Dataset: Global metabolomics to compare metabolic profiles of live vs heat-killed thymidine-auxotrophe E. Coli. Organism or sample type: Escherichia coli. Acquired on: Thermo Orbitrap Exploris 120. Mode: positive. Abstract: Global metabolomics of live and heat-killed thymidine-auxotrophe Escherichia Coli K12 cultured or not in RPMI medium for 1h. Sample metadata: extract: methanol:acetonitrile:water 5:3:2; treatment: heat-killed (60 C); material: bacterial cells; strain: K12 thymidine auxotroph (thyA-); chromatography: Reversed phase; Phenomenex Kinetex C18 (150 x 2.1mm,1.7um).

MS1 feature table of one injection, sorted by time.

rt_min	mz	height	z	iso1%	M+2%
3.74	145.954	8.0e5	-	-	-
3.74	200.972	7.8e5	-	-	-
3.74	161.970	7.7e5	-	-	-
3.74	94.547	6.4e5	-	-	-
3.74	332.917	5.9e5	-	-	-
3.74	418.297	5.5e5	2	48	-
3.74	83.536	5.3e5	-	-	-
3.74	291.890	5.0e5	-	-	-
3.74	182.962	4.4e5	-	-	-
3.74	190.978	3.9e5	-	-	-
3.74	291.885	3.6e5	-	-	-
3.74	387.733	3.5e5	-	-	-
3.74	273.917	3.3e5	-	-	-
3.74	388.730	3.1e5	-	-	-
3.74	208.015	3.0e5	-	-	-
3.74	388.234	2.9e5	-	-	-
3.74	215.983	2.3e5	-	-	-
3.74	409.309	1.8e5	-	-	-
3.74	311.896	1.8e5	-	-	-
3.74	399.782	1.7e5	-	-	-
3.74	115.059	1.6e5	-	-	-
3.74	190.489	1.6e5	-	-	-
3.74	296.965	1.3e5	-	-	-
3.74	275.912	1.3e5	-	-	-
3.74	185.983	9.7e5	-	-	-
3.74	112.517	9.3e5	-	-	-
3.74	181.014	8.3e5	-	-	-
3.74	92.503	7.7e5	-	-	-
3.74	119.528	7.4e5	-	-	-
3.74	389.799	6.8e5	1	37	-
3.74	123.040	6.7e5	-	-	-
3.74	211.011	4.8e5	-	-	-
3.74	187.981	4.5e5	-	-	-
3.74	320.887	4.5e5	-	-	-
3.74	132.032	4.3e5	-	-	-
3.74	102.509	3.3e5	-	-	-
3.74	79.018	3.2e5	-	-	-
3.74	83.038	3.2e5	-	-	-
3.74	145.981	3.2e5	-	-	-
3.74	134.530	3.1e5	-	-	-
